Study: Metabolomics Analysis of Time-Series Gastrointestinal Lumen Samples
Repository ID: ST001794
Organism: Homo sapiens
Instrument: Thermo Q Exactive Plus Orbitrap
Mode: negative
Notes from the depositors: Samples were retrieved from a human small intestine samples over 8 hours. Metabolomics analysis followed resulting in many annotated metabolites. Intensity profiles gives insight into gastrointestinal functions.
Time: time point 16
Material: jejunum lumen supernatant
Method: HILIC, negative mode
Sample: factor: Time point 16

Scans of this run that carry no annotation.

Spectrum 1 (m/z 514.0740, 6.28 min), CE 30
514.4654 (1),
514.4263 (1),
514.2823 (100),
514.1389 (1)

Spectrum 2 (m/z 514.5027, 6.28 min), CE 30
57.1453 (38),
57.1417 (100)

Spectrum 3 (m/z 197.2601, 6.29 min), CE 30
53.4424 (99),
53.1165 (95),
50.6459 (100)

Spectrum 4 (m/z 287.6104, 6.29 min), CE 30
287.6105 (100),
96.9584 (17),
93.2184 (2),
56.6421 (2)

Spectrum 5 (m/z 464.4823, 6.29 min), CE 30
420.3143 (1),
402.3000 (10),
400.2844 (2),
116.0818 (2),
116.0715 (3),
74.0232 (100)

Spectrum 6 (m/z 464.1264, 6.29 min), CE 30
420.3117 (2),
402.2994 (10),
400.2855 (2),
116.0819 (2),
116.0716 (4),
74.0231 (100)

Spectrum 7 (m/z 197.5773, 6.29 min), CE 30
195.1964 (100),
153.1375 (87),
130.5282 (88),
126.6518 (83),
125.2541 (90),
103.9570 (97),
72.6940 (100),
69.4467 (79)

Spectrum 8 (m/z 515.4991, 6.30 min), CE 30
128.8298 (100)

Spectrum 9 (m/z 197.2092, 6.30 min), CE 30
141.0287 (98),
86.6100 (81),
82.1796 (84),
79.3365 (88),
69.8651 (88),
62.7502 (100),
55.6993 (77)

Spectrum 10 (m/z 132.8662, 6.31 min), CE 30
132.8662 (100),
119.1481 (2),
114.5732 (2),
103.4584 (2),
100.8402 (2),
96.0158 (2),
82.3968 (2),
61.4864 (2),
58.2446 (2)

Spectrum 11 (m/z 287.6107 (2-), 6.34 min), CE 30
479.8961 (1),
479.2686 (1),
478.2612 (15),
287.6106 (100),
228.7014 (1),
199.6592 (3),
117.0170 (1),
96.9585 (33),
89.6384 (1),
70.5066 (1)

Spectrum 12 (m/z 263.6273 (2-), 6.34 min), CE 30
454.2317 (6),
453.2294 (39),
263.6273 (100),
260.1528 (2),
196.2338 (2),
110.0069 (2),
103.8105 (1),
96.9585 (19),
85.9446 (1),
85.3579 (2),
75.0052 (2),
74.0232 (80)

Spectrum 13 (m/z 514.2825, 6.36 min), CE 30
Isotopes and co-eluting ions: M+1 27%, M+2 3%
514.4601 (1),
514.2825 (100),
514.0970 (1),
514.0543 (1)

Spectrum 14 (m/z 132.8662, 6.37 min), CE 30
132.8662 (100),
100.8866 (2),
70.6575 (2),
68.9740 (1)

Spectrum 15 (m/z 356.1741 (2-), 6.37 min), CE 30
601.4118 (2),
537.3253 (17),
356.1741 (100),
283.2812 (3),
280.4586 (2),
205.0682 (2),
85.0281 (9),
75.0072 (17),
55.6929 (2),
52.4636 (2)

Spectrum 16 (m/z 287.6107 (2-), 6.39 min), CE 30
479.2651 (2),
478.2612 (17),
287.6106 (100),
96.9585 (36),
71.9053 (1),
71.9007 (1)

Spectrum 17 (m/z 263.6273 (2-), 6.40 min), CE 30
454.2324 (4),
453.2296 (29),
329.1421 (1),
304.1952 (1),
263.6272 (100),
233.4505 (1),
220.1132 (1),
200.1296 (3),
96.9586 (18),
78.9328 (1),
74.0232 (65),
68.7211 (1),
68.5603 (1),
64.2607 (1),
59.6118 (1)

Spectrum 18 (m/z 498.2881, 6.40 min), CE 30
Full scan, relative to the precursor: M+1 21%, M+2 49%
498.2879 (100),
262.3067 (1),
141.9362 (2),
73.8093 (1),
63.2615 (1),
61.4637 (1),
60.2071 (1),
55.3648 (3),
50.6368 (1),
50.3102 (1)

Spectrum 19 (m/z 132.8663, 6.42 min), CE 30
132.8662 (100),
122.1727 (1),
79.1237 (1),
75.8027 (1),
66.8583 (1)

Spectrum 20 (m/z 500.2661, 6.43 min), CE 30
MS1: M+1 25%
500.2673 (100),
470.0157 (1),
464.3000 (2),
125.0642 (1)

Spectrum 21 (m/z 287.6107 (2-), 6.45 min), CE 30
478.2617 (15),
438.0985 (2),
304.1996 (3),
287.6109 (100),
203.3060 (2),
198.8726 (9),
191.8224 (2),
179.8654 (2),
169.4743 (2),
131.0383 (2),
121.3440 (2),
119.9725 (2),
96.9585 (34),
91.7845 (2),
87.4294 (2)

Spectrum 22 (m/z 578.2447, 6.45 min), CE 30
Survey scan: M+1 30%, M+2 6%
578.2470 (3),
498.2878 (100)

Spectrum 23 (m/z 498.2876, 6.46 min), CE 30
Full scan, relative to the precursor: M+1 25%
498.2877 (100),
124.5681 (1),
55.3679 (1),
55.3645 (3)

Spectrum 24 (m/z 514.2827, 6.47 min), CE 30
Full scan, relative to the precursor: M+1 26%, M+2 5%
514.2823 (100),
173.0440 (1),
57.1452 (1),
57.1417 (3)

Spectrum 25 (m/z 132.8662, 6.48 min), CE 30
132.8662 (100),
98.7676 (1),
55.3400 (1)

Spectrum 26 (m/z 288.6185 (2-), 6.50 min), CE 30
509.5887 (1),
481.2845 (1),
480.2762 (7),
288.6184 (100),
277.5861 (1),
249.3621 (1),
199.6469 (1),
199.6295 (1),
168.6626 (1),
142.3818 (1),
96.9585 (13),
72.1568 (1),
72.1529 (1),
59.2609 (1)

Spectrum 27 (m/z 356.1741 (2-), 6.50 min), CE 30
637.3384 (3),
537.3250 (14),
356.1740 (100),
185.2743 (2),
113.0230 (3),
85.0276 (8),
75.0072 (17),
72.7140 (2),
66.2940 (1),
56.3788 (2),
55.9604 (2)

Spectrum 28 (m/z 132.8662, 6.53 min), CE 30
132.8662 (100),
123.4768 (1),
98.2222 (1),
58.3204 (1),
50.0317 (1)

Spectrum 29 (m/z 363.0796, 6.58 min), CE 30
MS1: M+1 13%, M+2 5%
319.1067 (2),
181.0352 (100),
147.0597 (2),
68.9130 (1)

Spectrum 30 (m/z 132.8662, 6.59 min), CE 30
132.8662 (100),
116.5560 (1),
96.5120 (1),
82.9928 (1),
56.3966 (1),
54.9557 (1),
54.1032 (1)

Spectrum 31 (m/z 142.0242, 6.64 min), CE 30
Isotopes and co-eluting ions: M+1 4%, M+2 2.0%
132.4971 (73),
132.4862 (92),
97.0028 (100),
71.0236 (100),
69.1815 (73),
56.2812 (76)

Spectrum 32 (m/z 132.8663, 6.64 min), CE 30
132.8662 (100),
126.0800 (1),
115.9077 (1),
73.0137 (1),
61.0803 (1)

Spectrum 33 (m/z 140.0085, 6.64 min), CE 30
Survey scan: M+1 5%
97.0025 (100),
90.0941 (14),
72.0534 (12),
71.9805 (15),
56.0238 (13)

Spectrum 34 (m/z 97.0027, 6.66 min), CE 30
97.0031 (100),
78.9578 (22),
74.8428 (18),
72.8479 (17),
52.6815 (18)

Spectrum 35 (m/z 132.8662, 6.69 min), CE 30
132.8662 (100),
97.0715 (1),
78.1045 (1),
67.0783 (1)

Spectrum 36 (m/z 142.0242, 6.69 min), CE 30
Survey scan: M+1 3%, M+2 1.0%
138.8621 (87),
82.1632 (100),
61.6013 (77),
51.9841 (98)

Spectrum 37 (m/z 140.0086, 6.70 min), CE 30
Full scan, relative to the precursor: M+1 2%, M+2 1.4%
118.4878 (17),
97.0029 (100),
93.7506 (18),
61.3632 (16)

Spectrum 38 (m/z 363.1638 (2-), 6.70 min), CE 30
552.3058 (5),
551.3049 (55),
533.2889 (21),
363.1652 (19),
275.6501 (17),
275.1478 (100),
175.0231 (4),
117.0178 (5),
113.0228 (35),
85.0280 (17),
71.0124 (5),
68.7892 (4),
59.0123 (7),
58.5142 (5)

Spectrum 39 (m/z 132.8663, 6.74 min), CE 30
132.8662 (100),
100.3418 (1),
83.9154 (1)

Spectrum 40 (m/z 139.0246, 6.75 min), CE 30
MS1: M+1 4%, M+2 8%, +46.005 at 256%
135.5069 (100),
79.4122 (96),
68.7173 (94),
55.5339 (87),
51.0251 (79)

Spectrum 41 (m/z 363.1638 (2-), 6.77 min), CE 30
552.3005 (3),
551.3029 (74),
533.2927 (3),
363.1656 (3),
304.2201 (2),
275.6484 (12),
275.1477 (100),
200.1662 (5),
175.0239 (3),
149.5018 (2),
117.0177 (3),
113.0228 (39),
99.0070 (4),
95.0121 (5),
85.0278 (22),
75.0070 (3),
71.0120 (5),
59.0123 (11)

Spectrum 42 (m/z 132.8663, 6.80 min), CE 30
132.8663 (100),
94.4578 (1),
94.3752 (1),
69.4672 (1),
67.1414 (1),
65.1812 (1),
61.4345 (1),
54.1257 (1)

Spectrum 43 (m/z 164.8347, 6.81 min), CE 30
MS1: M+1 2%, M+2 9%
164.8347 (100),
121.0278 (4)

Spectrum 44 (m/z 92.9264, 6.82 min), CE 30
92.9264 (100),
74.5345 (6),
67.3313 (5),
63.4967 (5),
58.5270 (6),
56.9654 (7),
52.7937 (5)

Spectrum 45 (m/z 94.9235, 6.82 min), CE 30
94.9235 (100),
76.9685 (11),
63.0239 (8)

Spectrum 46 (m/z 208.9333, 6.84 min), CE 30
175.5901 (21),
172.9566 (100),
154.9459 (27),
92.9265 (100)

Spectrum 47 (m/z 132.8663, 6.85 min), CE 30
132.8662 (100),
115.9191 (6),
105.8796 (2),
98.0538 (2),
83.0902 (1)

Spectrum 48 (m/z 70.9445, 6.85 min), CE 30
70.9444 (100),
68.1230 (71),
66.0809 (93),
65.5670 (67),
65.4679 (74),
60.3972 (75),
58.2868 (89),
57.9309 (95),
56.6770 (73),
54.9685 (93),
54.6146 (75),
53.9283 (83),
52.7279 (97),
52.5839 (84),
52.5302 (79),
50.5930 (67)

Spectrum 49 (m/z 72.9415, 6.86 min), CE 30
62.1080 (100),
62.1040 (95),
53.8793 (88)

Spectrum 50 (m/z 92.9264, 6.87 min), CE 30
92.9263 (100),
77.0945 (10),
68.1345 (10),
66.2668 (8),
61.3064 (9)

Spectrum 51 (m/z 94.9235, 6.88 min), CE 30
94.9236 (100),
81.9761 (14),
76.9685 (30)

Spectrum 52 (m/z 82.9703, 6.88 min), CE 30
66.9576 (100),
66.6333 (21),
65.4589 (19),
59.2847 (20),
51.7629 (20),
51.0557 (24)

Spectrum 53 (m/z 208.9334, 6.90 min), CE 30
172.9563 (81),
164.8875 (78),
155.2549 (100),
102.7130 (71),
76.8481 (78),
63.1897 (82),
59.9116 (79),
59.6751 (87)

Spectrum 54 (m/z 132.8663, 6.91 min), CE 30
132.8663 (100),
119.9048 (1),
80.9482 (1),
54.9058 (2),
50.9474 (1)

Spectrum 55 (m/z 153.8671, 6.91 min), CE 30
153.8671 (100),
101.0231 (1)

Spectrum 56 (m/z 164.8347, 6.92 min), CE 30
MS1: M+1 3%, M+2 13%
164.8353 (100),
121.0277 (1)

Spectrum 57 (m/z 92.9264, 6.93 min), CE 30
92.9264 (100)

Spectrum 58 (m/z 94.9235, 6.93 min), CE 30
94.9234 (100),
76.9683 (5)

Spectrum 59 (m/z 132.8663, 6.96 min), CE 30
132.8662 (100),
91.3554 (1),
88.2978 (1),
87.0851 (2),
73.4861 (1),
66.6393 (1),
63.4615 (1)

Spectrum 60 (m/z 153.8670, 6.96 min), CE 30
153.8671 (100),
139.4750 (1),
135.0959 (1),
73.5714 (1),
72.6255 (1),
62.3948 (1)

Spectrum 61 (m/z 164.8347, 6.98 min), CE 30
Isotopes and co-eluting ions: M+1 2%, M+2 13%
164.8347 (100),
148.0469 (1),
121.0277 (4),
117.1182 (1)

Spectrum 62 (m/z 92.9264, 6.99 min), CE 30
92.9263 (100),
84.7274 (9),
82.8489 (10),
81.4771 (8),
79.6930 (10),
62.2215 (11)

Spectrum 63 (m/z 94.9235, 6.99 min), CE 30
94.9234 (100),
86.2986 (17),
76.9685 (70),
64.7357 (13),
59.4454 (13),
58.8465 (13),
55.8339 (14),
54.4033 (15),
52.5553 (16)

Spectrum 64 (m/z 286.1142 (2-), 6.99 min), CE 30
551.1330 (6),
397.2046 (35),
304.2035 (7),
286.1132 (100),
222.5173 (6),
198.0108 (10),
197.9907 (30),
139.3309 (7),
133.4340 (6),
104.6068 (5),
96.9583 (42),
85.0280 (12),
75.0072 (29),
64.6956 (6),
59.3293 (6)

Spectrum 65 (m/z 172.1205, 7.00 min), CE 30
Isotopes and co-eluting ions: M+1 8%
172.1205 (100),
154.0875 (92),
132.2827 (2),
108.4054 (2),
100.4902 (2),
76.7772 (2),
73.0138 (31),
58.4051 (2)

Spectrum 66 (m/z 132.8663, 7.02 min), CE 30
132.8663 (100),
115.1734 (2),
65.5732 (2),
50.4331 (2)

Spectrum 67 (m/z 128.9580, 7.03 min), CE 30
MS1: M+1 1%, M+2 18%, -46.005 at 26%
118.6278 (94),
86.7734 (100)

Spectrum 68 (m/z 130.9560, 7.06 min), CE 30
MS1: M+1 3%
97.1949 (100),
87.1930 (97),
86.9788 (89),
74.4095 (92),
71.4941 (85),
63.6640 (95)

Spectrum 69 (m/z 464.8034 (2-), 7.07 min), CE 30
922.3502 (4),
565.8743 (3),
535.8248 (3),
360.6333 (3),
304.2162 (4),
203.6619 (3),
197.5918 (6),
197.5701 (15),
144.5090 (3),
128.9580 (100),
128.9324 (3),
109.1470 (3),
99.0892 (3),
80.0234 (3),
74.0231 (7)

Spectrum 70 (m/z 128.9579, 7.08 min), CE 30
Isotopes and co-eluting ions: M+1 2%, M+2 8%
117.1204 (100)

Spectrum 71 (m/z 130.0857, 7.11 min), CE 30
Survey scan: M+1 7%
130.0857 (100),
112.4469 (4),
101.2460 (3),
97.2231 (4),
87.8518 (3),
63.4750 (3),
60.3134 (3),
58.6011 (3),
56.9883 (3),
55.5728 (3),
51.8256 (3),
51.4575 (3)

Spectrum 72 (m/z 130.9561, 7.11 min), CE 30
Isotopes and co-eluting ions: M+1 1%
75.6122 (97),
72.8386 (90),
57.5468 (87),
55.9969 (100)

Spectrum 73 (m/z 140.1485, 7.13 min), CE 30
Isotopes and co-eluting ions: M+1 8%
140.1483 (100),
128.6240 (7),
117.7355 (6),
85.9422 (7),
83.4463 (7)

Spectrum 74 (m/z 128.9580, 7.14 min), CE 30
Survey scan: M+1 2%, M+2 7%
125.4706 (93),
58.4935 (84),
52.9319 (100)
